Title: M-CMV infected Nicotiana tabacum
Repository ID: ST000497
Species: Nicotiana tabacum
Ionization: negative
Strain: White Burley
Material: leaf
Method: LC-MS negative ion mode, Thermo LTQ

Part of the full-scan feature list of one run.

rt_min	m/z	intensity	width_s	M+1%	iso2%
5.14	981.5	7.2e2	3	-	-
5.14	619.1	5.0e3	3	-	-
5.14	206.2	4.4e3	2	-	-
5.14	328.3	1.2e3	4	-	-
5.14	720.8	1.1e3	4	-	-
5.14	204.3	9.9e2	11	-	-
5.14	530.4	7.1e2	3	-	-
5.15	621.2	2.7e3	3	-	-
5.15	886.6	2.5e3	5	-	-
5.15	273.0	1.6e3	5	-	-
5.15	773.4	1.4e3	2	-	-
5.15	624.5	1.4e3	3	-	-
5.15	478.4	1.0e3	2	-	-
5.15	442.8	9.2e2	3	-	-
5.15	739.4	8.3e2	3	-	-
5.15	216.2	7.3e2	7	-	-
5.16	342.3	2.6e3	2	-	-
5.16	96.1	1.2e3	12	-	-
5.16	876.6	1.0e3	5	-	-
5.16	737.1	8.2e2	2	-	-
5.16	422.4	7.9e2	3	-	-
5.16	744.6	7.6e2	7	-	-
5.16	726.9	7.0e2	7	-	-
5.16	435.3	6.8e2	4	-	-
5.17	249.2	4.0e3	2	-	-
5.17	627.4	3.6e3	2	-	-
5.17	335.1	2.1e3	5	-	-
5.17	211.1	2.1e3	11	-	-
5.17	922.8	2.1e3	5	-	-
5.17	551.1	1.9e3	2	-	-
5.17	362.4	1.1e3	10	-	-
5.17	692.9	8.0e2	4	-	-
5.18	144.2	3.2e3	11	-	-
5.18	416.5	1.3e3	7	-	-
5.18	485.3	1.1e3	12	-	-
5.18	196.2	9.8e2	11	-	-
5.18	491.3	9.2e2	3	-	-
5.18	920.5	7.3e2	6	-	-
5.18	611.3	7.2e2	2	-	-
5.19	401.0	3.1e3	5	-	-
5.19	888.0	2.7e3	4	-	-
5.19	693.4	1.0e3	6	-	-
5.19	220.2	9.8e2	12	-	-
5.19	252.1	8.4e2	13	-	-
5.19	629.4	2.7e3	4	34	-
5.19	613.4	2.6e3	2	62	-
5.19	689.3	1.6e3	6	-	-
5.19	434.5	7.9e2	4	-	-
5.20	921.5	4.0e3	4	-	-
5.20	324.3	3.0e3	2	-	-
5.20	537.4	2.1e3	4	-	-
5.20	363.2	1.3e3	3	-	-
5.20	678.6	9.7e2	3	-	-
5.20	487.5	9.2e2	9	-	-
5.20	326.2	8.4e2	3	-	-
5.21	264.4	5.8e3	2	-	-
5.21	337.4	4.6e3	2	-	-
5.21	265.3	4.6e3	3	-	-
5.21	317.5	4.2e3	5	-	-
5.21	861.2	4.1e3	7	-	-
5.21	262.6	3.2e3	3	-	-
5.21	727.4	3.1e3	2	39	-
5.21	454.7	2.7e3	2	-	-
5.21	474.4	2.6e3	2	-	-
5.21	128.1	2.4e3	69	-	-
5.21	489.3	2.3e3	2	-	-
5.21	328.7	2.3e3	6	-	-
5.21	335.4	1.9e3	2	-	-
5.21	231.1	1.6e3	13	-	-
5.21	899.2	1.3e3	3	-	-
5.21	441.5	1.2e3	8	-	-
5.21	425.2	1.1e3	7	-	-
5.21	527.4	1.0e3	8	-	-
5.21	673.5	1.0e3	7	-	-
5.21	711.8	8.7e2	4	-	-
5.22	579.1	6.5e3	2	16	-
5.22	691.4	5.0e3	2	38	-
5.22	254.6	4.7e3	7	-	-
5.22	395.4	4.4e3	2	-	-
5.22	412.3	3.3e3	2	-	-
5.22	290.3	2.7e3	2	-	-
5.22	697.5	2.3e3	5	-	-
5.22	620.7	2.0e3	3	-	-
5.22	396.5	2.0e3	2	-	-
5.22	142.1	1.8e3	6	-	-
5.22	453.4	1.6e3	4	-	-
5.22	513.1	1.4e3	6	-	-
5.22	757.3	1.2e3	4	-	-
5.22	430.3	1.0e3	4	-	-
5.22	306.3	1.0e3	7	-	-
5.22	224.2	9.9e2	20	-	-
5.22	390.4	9.4e2	4	-	-
5.22	565.2	8.9e2	2	-	-
5.22	509.3	8.5e2	6	-	-
5.22	471.3	7.6e2	3	-	-
5.23	228.7	5.0e3	7	-	-
5.23	413.1	5.0e3	4	-	-
5.23	451.4	3.2e3	2	24	-
5.23	671.2	2.3e3	3	-	-
5.23	393.5	2.2e3	6	-	-
